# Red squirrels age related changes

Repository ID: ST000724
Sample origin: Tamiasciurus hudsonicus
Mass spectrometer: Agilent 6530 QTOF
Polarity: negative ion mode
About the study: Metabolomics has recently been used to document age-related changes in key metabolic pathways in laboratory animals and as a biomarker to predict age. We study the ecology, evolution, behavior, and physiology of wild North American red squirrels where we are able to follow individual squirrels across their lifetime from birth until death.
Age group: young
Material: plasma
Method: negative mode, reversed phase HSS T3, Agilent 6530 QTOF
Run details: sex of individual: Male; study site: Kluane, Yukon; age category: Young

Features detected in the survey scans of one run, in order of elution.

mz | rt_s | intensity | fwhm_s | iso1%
201.147 | 938 | 1.8e3 | 6 | -
255.159 | 938 | 1.5e3 | 6 | -
359.186 | 939 | 2.4e3 | 9 | -
377.216 | 940 | 1.3e3 | 4 | -
227.128 | 943 | 5.4e3 | 5 | 14
219.847 | 943 | 1.7e3 | 61 | -
467.191 | 943 | 1.4e3 | 5 | 28
521.237 | 944 | 1.3e3 | 5 | -
547.218 | 944 | 2.9e3 | 5 | 37
453.213 | 946 | 7.4e3 | 5 | 24
441.177 | 946 | 2.5e3 | 5 | 33
183.102 | 948 | 1.5e3 | 5 | -
313.120 | 948 | 5.2e3 | 5 | 18
191.107 | 949 | 1.7e3 | 4 | -
291.066 | 949 | 4.5e3 | 9 | 24
427.196 | 950 | 1.3e3 | 6 | -
411.238 | 950 | 2.9e3 | 5 | 37
401.211 | 951 | 1.8e3 | 6 | -
248.960 | 951 | 1.3e3 | 44 | -
317.160 | 952 | 1.5e3 | 5 | -
267.850 | 952 | 1.3e3 | 7 | -
207.931 | 954 | 1.5e3 | 71 | -
187.133 | 954 | 2.9e3 | 5 | -
272.170 | 955 | 3.1e3 | 5 | 24
269.140 | 955 | 1.3e3 | 10 | -
321.132 | 956 | 1.9e3 | 4 | -
209.155 | 956 | 2.0e3 | 4 | -
453.213 | 958 | 6.7e3 | 5 | 29
530.279 | 960 | 3.6e3 | 10 | 31
310.163 | 960 | 1.8e3 | 4 | 22
308.065 | 961 | 4.7e3 | 24 | 20
361.203 | 961 | 1.4e3 | 5 | -
331.156 | 962 | 4.2e3 | 5 | 26
243.077 | 963 | 1.7e3 | 5 | -
377.218 | 963 | 1.5e3 | 5 | -
469.208 | 965 | 4.0e3 | 5 | 30
298.167 | 967 | 1.5e3 | 5 | -
512.268 | 969 | 1.8e3 | 7 | 31
545.203 | 969 | 4.6e3 | 5 | 37
134.865 | 970 | 1.7e3 | 88 | -
514.284 | 971 | 1.8e3 | 10 | 32
427.197 | 972 | 4.9e3 | 6 | 24
345.228 | 977 | 6.3e3 | 5 | -
144.924 | 977 | 1.5e3 | 87 | -
294.183 | 978 | 1.7e3 | 7 | -
272.186 | 979 | 2.2e3 | 6 | 28
304.213 | 979 | 1.4e3 | 5 | -
248.958 | 980 | 1.4e3 | 8 | -
559.289 | 981 | 1.9e3 | 5 | 25
527.276 | 981 | 1.7e3 | 4 | 40
549.236 | 983 | 5.8e3 | 4 | 37
229.144 | 983 | 1.6e3 | 5 | -
775.679 | 983 | 2.4e3 | 5 | 20
221.844 | 988 | 1.4e3 | 64 | -
248.961 | 989 | 1.4e3 | 44 | -
523.218 | 990 | 1.9e3 | 5 | 31
219.848 | 991 | 1.8e3 | 67 | -
255.121 | 992 | 2.5e3 | 4 | -
233.862 | 992 | 1.3e3 | 20 | -
374.254 | 992 | 2.5e3 | 5 | 29
275.166 | 994 | 6.1e3 | 5 | -
530.279 | 996 | 4.9e3 | 8 | 36
265.852 | 996 | 1.5e3 | 11 | -
514.285 | 997 | 2.3e3 | 8 | 47
427.196 | 997 | 2.2e3 | 6 | 32
134.890 | 997 | 1.6e3 | 88 | -
207.836 | 1000 | 4.6e3 | 255 | -
437.216 | 1000 | 1.3e3 | 22 | -
161.045 | 1001 | 1.4e3 | 28 | -
242.946 | 1002 | 1.7e3 | 24 | -
229.144 | 1003 | 4.6e3 | 5 | 16
211.133 | 1004 | 2.3e3 | 5 | -
365.232 | 1005 | 2.0e3 | 5 | -
239.129 | 1005 | 9.4e3 | 5 | 15
343.197 | 1006 | 1.4e3 | 4 | -
231.160 | 1007 | 1.5e3 | 5 | -
405.206 | 1007 | 1.8e3 | 19 | -
265.853 | 1009 | 1.4e3 | 5 | -
207.931 | 1009 | 1.4e3 | 33 | -
637.360 | 1010 | 2.3e3 | 5 | 37
345.228 | 1010 | 2.3e3 | 5 | 24
547.219 | 1011 | 2.0e3 | 5 | 35
242.948 | 1012 | 1.7e3 | 5 | -
255.160 | 1012 | 4.6e3 | 5 | 15
257.175 | 1013 | 1.5e3 | 5 | -
455.229 | 1014 | 2.5e3 | 6 | 27
365.211 | 1017 | 2.0e3 | 5 | -
205.839 | 1017 | 4.8e3 | 255 | -
397.220 | 1018 | 1.6e3 | 6 | -
217.865 | 1020 | 1.6e3 | 172 | -
411.164 | 1020 | 2.3e3 | 7 | 24
231.160 | 1021 | 1.6e3 | 5 | -
219.846 | 1021 | 1.5e3 | 4 | -
327.216 | 1022 | 1.7e3 | 11 | -
265.851 | 1022 | 1.5e3 | 28 | -
530.280 | 1022 | 1.3e3 | 9 | 48
255.159 | 1023 | 1.6e3 | 6 | -
498.289 | 1024 | 1.6e3 | 9 | 47
405.211 | 1026 | 2.3e3 | 5 | 31
239.129 | 1026 | 3.9e3 | 5 | 18
279.867 | 1026 | 1.4e3 | 64 | -
185.118 | 1027 | 7.2e3 | 9 | 15
410.140 | 1027 | 2.8e3 | 7 | -
201.149 | 1028 | 2.5e3 | 6 | -
333.208 | 1031 | 2.2e3 | 6 | -
207.053 | 1031 | 1.4e3 | 47 | -
219.847 | 1032 | 1.8e3 | 13 | -
402.250 | 1032 | 5.0e3 | 22 | -
397.220 | 1032 | 1.6e3 | 6 | -
365.210 | 1032 | 1.3e3 | 9 | -
295.110 | 1033 | 1.3e3 | 5 | -
215.165 | 1034 | 3.3e3 | 5 | 14
274.184 | 1034 | 2.8e3 | 5 | 23
403.253 | 1034 | 1.3e3 | 12 | -
219.848 | 1036 | 2.0e3 | 12 | -
514.282 | 1037 | 1.9e3 | 10 | -
331.188 | 1037 | 1.6e3 | 5 | -
319.176 | 1038 | 6.2e3 | 5 | 20
512.269 | 1038 | 3.5e3 | 9 | 37
651.338 | 1038 | 2.3e3 | 5 | 45
144.924 | 1039 | 2.0e3 | 73 | -
327.218 | 1039 | 1.6e3 | 8 | -
347.187 | 1040 | 2.0e3 | 5 | -
330.237 | 1040 | 1.7e3 | 10 | -
498.289 | 1041 | 1.7e3 | 9 | -
213.149 | 1041 | 2.6e3 | 5 | -
255.079 | 1043 | 1.5e3 | 6 | -
215.869 | 1044 | 2.3e3 | 258 | -
242.946 | 1044 | 2.0e3 | 43 | -
494.258 | 1044 | 1.7e3 | 9 | -
359.171 | 1045 | 5.9e3 | 10 | 22
177.164 | 1046 | 1.9e3 | 4 | -
676.337 | 1046 | 1.8e3 | 16 | -
366.172 | 1046 | 1.5e3 | 5 | -
334.161 | 1046 | 1.4e3 | 5 | -
298.184 | 1047 | 5.2e3 | 5 | 26
175.022 | 1047 | 1.8e3 | 24 | -
219.847 | 1047 | 1.6e3 | 52 | -
309.171 | 1048 | 9.6e3 | 5 | 22
255.121 | 1050 | 5.8e3 | 5 | 15
245.092 | 1050 | 2.7e3 | 6 | 18
413.219 | 1050 | 1.4e3 | 5 | -
207.052 | 1051 | 1.3e3 | 12 | -
287.222 | 1053 | 4.0e3 | 5 | 18
333.207 | 1054 | 2.0e3 | 5 | -
361.163 | 1055 | 1.5e3 | 5 | 30
329.153 | 1055 | 1.3e3 | 5 | -
456.257 | 1056 | 1.8e3 | 6 | 41
424.246 | 1056 | 1.4e3 | 5 | -
469.227 | 1059 | 1.6e3 | 12 | -
264.982 | 1060 | 2.2e3 | 5 | -
266.980 | 1060 | 1.3e3 | 6 | -
242.944 | 1060 | 2.0e3 | 6 | -
541.337 | 1061 | 2.1e3 | 5 | 28
498.289 | 1061 | 2.3e3 | 12 | 32
259.191 | 1063 | 2.1e3 | 5 | -
265.852 | 1063 | 1.6e3 | 37 | -
248.960 | 1065 | 1.5e3 | 67 | -
221.946 | 1066 | 2.7e3 | 398 | -
309.171 | 1067 | 3.5e3 | 5 | 21
271.835 | 1067 | 1.7e3 | 31 | -
249.149 | 1067 | 4.5e3 | 5 | 16
217.865 | 1068 | 1.4e3 | 21 | -
102.956 | 1068 | 2.2e3 | 270 | -
293.176 | 1070 | 4.9e3 | 5 | 25
243.160 | 1070 | 1.4e3 | 5 | -
201.888 | 1070 | 1.3e3 | 4 | -
514.284 | 1070 | 2.4e3 | 8 | 32
351.216 | 1070 | 1.8e3 | 6 | -
325.200 | 1070 | 1.4e3 | 8 | -
207.052 | 1070 | 1.4e3 | 47 | -
279.866 | 1070 | 1.3e3 | 25 | -
289.121 | 1071 | 1.3e3 | 27 | -
491.302 | 1072 | 5.0e3 | 4 | 31
333.207 | 1072 | 2.0e3 | 6 | 23
559.220 | 1076 | 6.0e3 | 5 | 40
594.305 | 1076 | 2.4e3 | 5 | 35
403.249 | 1078 | 4.3e3 | 5 | 24
242.947 | 1078 | 1.8e3 | 19 | -
323.223 | 1079 | 1.4e3 | 5 | -
265.852 | 1079 | 1.4e3 | 10 | -
627.374 | 1080 | 3.8e3 | 4 | 38
531.309 | 1082 | 4.2e3 | 5 | 33
350.104 | 1084 | 5.2e3 | 5 | 23
691.319 | 1084 | 1.7e3 | 14 | -
594.305 | 1085 | 2.4e3 | 4 | 31
498.289 | 1085 | 1.7e3 | 10 | -
525.343 | 1087 | 2.4e3 | 4 | 30
327.217 | 1087 | 3.3e3 | 6 | 18
215.165 | 1087 | 1.8e3 | 5 | -
564.338 | 1088 | 3.8e3 | 6 | 31
259.191 | 1088 | 1.9e3 | 5 | -
243.160 | 1088 | 6.3e3 | 5 | 14
257.176 | 1089 | 3.3e3 | 5 | 23
596.321 | 1089 | 1.8e3 | 5 | 29
513.270 | 1090 | 1.6e3 | 5 | 30
329.233 | 1091 | 1.7e3 | 8 | -
209.833 | 1092 | 1.6e3 | 29 | -
201.149 | 1093 | 2.2e3 | 5 | -
415.200 | 1093 | 1.4e3 | 5 | -
